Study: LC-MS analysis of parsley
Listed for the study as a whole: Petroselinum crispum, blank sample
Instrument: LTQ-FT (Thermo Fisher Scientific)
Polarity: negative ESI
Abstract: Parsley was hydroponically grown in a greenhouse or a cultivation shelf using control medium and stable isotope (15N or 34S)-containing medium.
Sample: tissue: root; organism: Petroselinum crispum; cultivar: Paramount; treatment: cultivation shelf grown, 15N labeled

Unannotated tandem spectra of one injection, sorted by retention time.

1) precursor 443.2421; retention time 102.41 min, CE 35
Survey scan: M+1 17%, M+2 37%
[131.0349:11]
[148.9856:8]
[175.0997:4]
[177.0656:7]
[218.9120:9]
[235.2831:6]
[271.2006:16]
[276.9411:5]
[284.8203:8]
[286.1383:6]
[293.3451:9]
[324.2469:9]
[337.3461:9]
[345.2362:5]
[351.3671:6]
[353.2946:16]
[357.3620:6]
[371.3817:17]
[380.3864:6]
[383.2345:8]
[387.4651:35]
[389.2796:15]
[396.8708:20]
[398.3748:30]
[399.3905:55]
[401.3297:20]
[407.3858:100]
[409.2253:4]
[415.3895:26]
[416.1391:11]
[425.4772:57]
[429.1894:4]
[437.1606:13]
[439.3037:9]

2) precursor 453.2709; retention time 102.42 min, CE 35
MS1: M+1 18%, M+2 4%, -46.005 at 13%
[408.4513:100]

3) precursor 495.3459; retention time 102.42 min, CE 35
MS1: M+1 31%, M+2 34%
[240.8520:5]
[311.2863:5]
[367.4554:4]
[420.4380:4]
[431.1550:100]
[433.5164:6]
[449.7781:9]
[457.5539:5]
[476.3220:20]
[477.3889:50]
[478.5341:12]
[479.2580:14]
[480.4297:7]

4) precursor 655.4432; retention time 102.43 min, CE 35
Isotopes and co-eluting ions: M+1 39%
[243.1510:7]
[298.3338:4]
[313.3569:11]
[343.3851:4]
[384.9059:6]
[387.2713:29]
[388.8508:33]
[390.4683:9]
[401.4030:10]
[475.5532:6]
[489.1974:7]
[493.4119:4]
[499.3957:5]
[501.5005:10]
[519.3720:10]
[523.6252:4]
[567.0806:11]
[571.3835:14]
[581.4226:7]
[591.7169:11]
[592.6860:15]
[593.5834:4]
[595.8771:5]
[596.6340:10]
[599.4024:38]
[601.3437:39]
[609.3513:60]
[611.4085:5]
[612.2148:7]
[623.2260:11]
[627.1052:14]
[637.5015:55]
[638.5354:9]
[639.5269:100]
[640.4671:12]

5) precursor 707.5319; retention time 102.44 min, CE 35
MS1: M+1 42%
[299.3090:100]
[300.2453:50]
[354.1657:4]
[436.2136:5]
[452.4682:27]
[456.9261:4]
[512.2237:5]
[522.7209:10]
[560.4119:8]
[563.2834:17]
[566.7495:14]
[579.4710:14]
[580.5859:6]
[590.6917:7]
[605.2050:10]
[637.8066:4]
[646.4044:10]
[647.9728:6]
[649.4333:13]
[651.5959:6]
[652.1987:12]
[654.4304:54]
[658.8009:7]
[662.4827:36]
[663.6059:41]
[664.4941:14]
[665.3552:11]
[670.6774:8]
[672.2847:46]
[676.5260:6]
[688.7734:6]
[689.7501:38]
[690.7650:59]
[691.7176:9]
[693.4520:11]

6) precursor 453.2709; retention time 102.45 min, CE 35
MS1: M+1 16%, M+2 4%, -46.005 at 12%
[408.4361:100]
[436.0796:6]

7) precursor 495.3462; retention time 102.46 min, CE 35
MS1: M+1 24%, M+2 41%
[366.9922:4]
[431.0891:100]
[433.1757:7]
[435.4620:5]
[437.2738:4]
[449.3193:7]
[450.3862:8]
[451.2699:9]
[459.3340:6]
[461.1612:7]
[476.3641:7]
[477.4552:40]
[478.5219:11]
[479.5493:9]

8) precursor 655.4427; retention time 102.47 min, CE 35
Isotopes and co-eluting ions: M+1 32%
[233.2774:7]
[239.2458:13]
[349.2958:8]
[353.7461:9]
[389.2827:100]
[401.3304:19]
[440.9802:9]
[459.4650:15]
[474.4539:9]
[487.2331:8]
[509.3452:17]
[517.6212:11]
[523.5708:9]
[527.7786:10]
[541.6760:8]
[550.7525:7]
[569.4119:7]
[571.3843:13]
[580.1204:13]
[592.5076:17]
[593.6005:8]
[599.5285:31]
[601.5020:37]
[609.5140:96]
[610.6595:15]
[611.5544:69]
[612.5240:10]
[613.6028:8]
[618.9497:17]
[619.6870:20]
[622.8508:22]
[627.5174:9]
[636.6774:44]
[637.7471:77]
[639.4740:87]
[640.6428:7]

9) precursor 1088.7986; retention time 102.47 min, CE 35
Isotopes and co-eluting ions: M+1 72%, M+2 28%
[585.4882:5]
[655.3405:6]
[712.6750:7]
[713.8981:7]
[758.4320:7]
[759.3157:28]
[835.8979:5]
[853.9056:11]
[881.2791:10]
[883.5000:5]
[957.9155:6]
[1009.8080:9]
[1030.8621:7]
[1042.5566:21]
[1043.6514:100]
[1044.3604:6]
[1045.6273:11]
[1053.4202:7]
[1055.1688:10]
[1067.3152:4]
[1070.9908:10]
[1071.7394:9]

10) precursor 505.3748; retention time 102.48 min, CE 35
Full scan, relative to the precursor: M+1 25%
[459.5548:100]
[461.4447:10]
[487.4376:10]

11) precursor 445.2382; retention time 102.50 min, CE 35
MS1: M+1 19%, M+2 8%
[289.3199:9]
[315.3789:6]
[337.3262:6]
[371.0370:7]
[373.2774:7]
[381.0476:100]
[382.9464:8]
[388.4345:7]
[389.3396:8]
[390.2791:6]
[399.1444:17]
[400.1331:6]
[401.3785:50]
[407.4706:8]
[408.3440:7]
[409.3290:19]
[417.4609:5]
[439.1919:5]

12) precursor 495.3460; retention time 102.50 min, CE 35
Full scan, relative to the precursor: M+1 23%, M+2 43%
[431.0531:100]
[433.3184:25]
[437.4028:6]
[450.5214:10]
[451.4903:16]
[459.5287:7]
[460.3192:6]
[467.7093:5]
[476.4796:15]
[477.4194:78]
[478.4228:17]
[479.3643:24]
[480.3961:14]

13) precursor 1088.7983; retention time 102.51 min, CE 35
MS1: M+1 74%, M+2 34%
[674.6003:6]
[712.6387:35]
[713.5474:19]
[714.2162:5]
[747.7234:6]
[758.1329:9]
[759.3770:20]
[837.4508:4]
[891.6384:4]
[970.0118:10]
[980.7144:10]
[1042.7573:81]
[1043.8053:100]
[1053.7109:6]

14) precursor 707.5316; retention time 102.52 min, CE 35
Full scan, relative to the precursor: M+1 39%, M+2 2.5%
[269.1476:5]
[299.3123:100]
[300.3470:39]
[330.2873:6]
[432.2944:6]
[454.5129:5]
[461.5648:7]
[489.3600:5]
[503.6968:5]
[520.5265:7]
[561.5784:10]
[563.6283:6]
[565.8568:5]
[577.4240:13]
[580.5555:7]
[587.4056:8]
[592.4190:7]
[606.0386:7]
[621.5377:9]
[645.5825:10]
[647.7608:6]
[648.8587:5]
[650.1946:4]
[652.7356:5]
[654.4710:64]
[662.5558:36]
[664.5693:21]
[665.6216:20]
[673.9149:20]
[677.5820:6]
[678.4085:7]
[686.4466:10]
[689.7108:21]
[690.5003:19]
[691.5175:11]
[693.5602:18]

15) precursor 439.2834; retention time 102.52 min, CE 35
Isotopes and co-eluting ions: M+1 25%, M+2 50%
[217.2049:5]
[227.0934:6]
[273.0586:12]
[281.2560:5]
[350.3942:9]
[355.3802:4]
[362.1347:5]
[369.4317:8]
[387.4714:10]
[394.3885:4]
[397.3329:89]
[400.1905:9]
[413.3663:14]
[414.0104:7]
[422.4366:14]
[423.4156:100]
[427.4225:8]

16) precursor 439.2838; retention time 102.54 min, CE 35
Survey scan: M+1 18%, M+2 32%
[191.0418:5]
[291.1639:6]
[327.3910:4]
[339.3950:10]
[375.2941:7]
[377.4136:7]
[379.2436:6]
[385.3289:4]
[394.9378:6]
[403.3028:10]
[409.3549:6]
[410.3148:5]
[411.1321:13]
[417.0263:10]
[419.4344:6]
[421.3153:100]
[425.4009:4]
[435.3399:8]

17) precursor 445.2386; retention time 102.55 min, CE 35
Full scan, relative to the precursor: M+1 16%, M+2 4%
[257.0801:8]
[275.1695:4]
[304.2881:4]
[355.3533:4]
[381.1649:100]
[383.3567:12]
[388.2560:9]
[389.3438:32]
[399.4207:11]
[400.2744:14]
[401.4036:60]
[402.4261:4]
[407.2411:20]
[408.3727:7]
[409.4084:16]
[413.3999:5]
[416.3661:5]
[417.4026:5]
[426.0911:5]
[427.4500:17]
[428.7122:5]
[429.3690:11]
[439.0698:12]

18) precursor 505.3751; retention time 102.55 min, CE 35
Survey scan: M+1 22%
[459.4417:100]
[460.6988:4]
[461.4156:8]
[477.3011:4]
[487.1465:8]
[488.3181:5]

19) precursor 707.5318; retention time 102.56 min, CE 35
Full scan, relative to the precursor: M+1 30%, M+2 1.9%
[297.3146:6]
[300.2973:47]
[342.3934:6]
[353.4225:10]
[408.7408:5]
[421.3013:6]
[450.3494:6]
[452.3113:6]
[457.3524:9]
[478.3673:11]
[507.7169:12]
[548.2447:8]
[551.2927:11]
[564.5129:10]
[578.8470:7]
[605.8112:8]
[606.8545:7]
[610.5500:10]
[619.8444:7]
[632.8617:6]
[645.8771:36]
[646.8602:22]
[652.3719:8]
[654.3161:100]
[663.5156:11]
[664.8232:14]
[665.7529:52]
[671.4680:18]
[672.1501:16]
[672.7885:8]
[673.9450:12]
[688.6386:8]
[689.7286:73]
[690.6767:68]
[691.6457:9]
[693.6813:7]

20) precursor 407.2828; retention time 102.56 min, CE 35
[389.3335:100]

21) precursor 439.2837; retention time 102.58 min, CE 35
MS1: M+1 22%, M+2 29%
[297.0508:20]
[327.1672:13]
[328.4032:6]
[335.3176:13]
[339.3153:12]
[367.2404:6]
[368.2578:18]
[377.3596:23]
[383.3215:4]
[387.1208:11]
[393.4058:7]
[395.3639:17]
[410.3066:5]
[421.3102:100]
[421.9970:11]
[435.2929:8]

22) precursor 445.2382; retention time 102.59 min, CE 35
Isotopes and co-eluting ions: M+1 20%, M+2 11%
[287.2072:7]
[347.9705:5]
[353.3183:7]
[355.9525:5]
[381.0127:100]
[387.2376:6]
[388.3585:11]
[400.3301:13]
[401.4205:30]
[407.4753:14]
[408.3300:11]
[409.4543:5]
[417.3940:7]
[426.7601:13]
[427.3668:24]
[429.6976:11]
[439.2855:9]

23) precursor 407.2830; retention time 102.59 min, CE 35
[389.3336:100]

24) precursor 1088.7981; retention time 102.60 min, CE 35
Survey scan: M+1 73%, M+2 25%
[351.3004:4]
[450.7179:6]
[669.4044:5]
[712.7255:4]
[719.7105:4]
[758.4416:5]
[759.5713:5]
[776.7848:6]
[835.7742:7]
[913.2551:10]
[989.7631:13]
[1015.1455:4]
[1043.1538:32]
[1043.8284:100]
[1051.9340:6]
[1071.9094:13]
[1072.7721:4]

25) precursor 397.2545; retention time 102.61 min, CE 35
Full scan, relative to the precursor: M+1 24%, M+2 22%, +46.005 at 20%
[267.0959:5]
[297.2643:7]
[313.2639:4]
[325.3782:91]
[327.3682:7]
[337.2064:10]
[343.3560:100]
[349.0071:6]
[353.3292:45]
[361.2609:19]
[367.2096:6]
[369.4108:16]
[377.3967:17]
[379.3307:35]
[381.3991:5]

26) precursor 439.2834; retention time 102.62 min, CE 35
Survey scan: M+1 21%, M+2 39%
[297.1046:5]
[325.2410:5]
[326.3192:4]
[327.2927:8]
[328.2423:13]
[351.8030:5]
[355.1343:5]
[367.3031:6]
[375.2365:4]
[394.7565:5]
[397.4692:7]
[400.9959:5]
[403.4190:8]
[409.3927:8]
[410.3083:8]
[411.2768:4]
[417.3379:8]
[420.6914:40]
[421.4869:100]
[433.2682:6]

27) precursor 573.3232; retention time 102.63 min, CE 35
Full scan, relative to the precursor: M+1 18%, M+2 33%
[519.5385:100]
[555.6038:4]

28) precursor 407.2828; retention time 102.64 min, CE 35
[389.3495:100]

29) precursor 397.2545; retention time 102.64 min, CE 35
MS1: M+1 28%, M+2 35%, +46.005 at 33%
[267.2960:4]
[298.1682:8]
[303.7791:6]
[311.1252:4]
[323.9961:5]
[325.3016:100]
[327.3929:5]
[335.3149:36]
[353.2612:47]
[354.1288:7]
[359.2163:13]
[361.1896:34]
[366.6899:6]
[369.3120:9]
[378.8511:6]
[381.7089:6]

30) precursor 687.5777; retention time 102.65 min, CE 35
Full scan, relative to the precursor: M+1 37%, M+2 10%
[255.2125:5]
[641.7976:100]
[643.4592:5]
[669.0285:4]
[669.8318:4]

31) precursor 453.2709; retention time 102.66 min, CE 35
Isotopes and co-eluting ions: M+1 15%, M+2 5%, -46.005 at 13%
[407.3399:100]

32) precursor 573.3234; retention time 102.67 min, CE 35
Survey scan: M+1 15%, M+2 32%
[519.5626:100]

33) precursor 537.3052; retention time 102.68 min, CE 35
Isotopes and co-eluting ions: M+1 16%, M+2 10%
[283.1547:14]
[284.8827:5]
[413.3215:4]
[435.2608:5]
[445.3998:5]
[447.4662:5]
[459.2314:5]
[475.6698:8]
[477.7043:7]
[478.9726:12]
[493.4503:29]
[500.4493:4]
[505.3030:6]
[509.4464:8]
[519.3272:40]
[520.3893:23]
[521.4786:100]
[522.5753:19]

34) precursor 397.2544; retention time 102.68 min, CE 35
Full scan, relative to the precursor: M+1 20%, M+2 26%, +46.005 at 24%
[325.3557:100]
[329.3986:7]
[335.2030:5]
[343.3994:67]
[351.4198:7]
[353.2000:11]
[353.9253:5]
[377.2742:13]
[379.3538:49]

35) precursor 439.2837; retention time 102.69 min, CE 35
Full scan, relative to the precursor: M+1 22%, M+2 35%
[131.0674:6]
[177.1423:8]
[207.0537:4]
[209.0571:12]
[221.2336:10]
[243.1341:5]
[277.0215:8]
[323.2796:21]
[325.2709:7]
[331.2289:9]
[340.1959:6]
[343.2123:12]
[347.3940:29]
[351.3935:8]
[367.2339:9]
[369.3206:12]
[381.2707:22]
[383.2622:17]
[395.0542:25]
[396.1067:24]
[397.1796:100]
[398.4543:9]
[399.3764:14]
[410.4796:9]
[411.1999:9]
[422.3980:13]
[423.3368:63]
[423.9479:4]
[434.1186:5]

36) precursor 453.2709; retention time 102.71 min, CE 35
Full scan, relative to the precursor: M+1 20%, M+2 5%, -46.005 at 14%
[407.3353:100]

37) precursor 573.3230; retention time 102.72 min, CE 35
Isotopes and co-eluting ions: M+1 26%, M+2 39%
[519.5587:100]

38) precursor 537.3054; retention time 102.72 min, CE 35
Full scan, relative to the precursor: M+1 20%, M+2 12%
[268.9438:4]
[282.8962:6]
[409.3590:5]
[469.5490:8]
[475.5287:14]
[489.6562:5]
[491.5432:5]
[493.3284:22]
[495.1859:5]
[499.3060:4]
[518.2001:4]
[519.4329:35]
[521.3304:100]

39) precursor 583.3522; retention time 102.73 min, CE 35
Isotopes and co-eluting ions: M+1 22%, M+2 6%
[205.0163:7]
[261.0709:6]
[284.3182:8]
[330.0214:5]
[331.0835:22]
[371.2302:9]
[439.4370:7]
[453.2015:8]
[455.4303:11]
[456.1180:11]
[457.2924:9]
[493.3303:5]
[495.5214:15]
[497.9788:15]
[503.4441:5]
[511.4557:7]
[513.4789:4]
[520.6293:7]
[521.5494:14]
[524.7596:7]
[527.8047:5]
[539.7703:5]
[546.9286:13]
[547.7339:13]
[565.6093:100]
[566.6313:4]
[567.7359:10]
[569.3343:5]

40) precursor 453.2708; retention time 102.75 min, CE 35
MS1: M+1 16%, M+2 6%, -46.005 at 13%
[407.3403:100]
[434.9910:4]
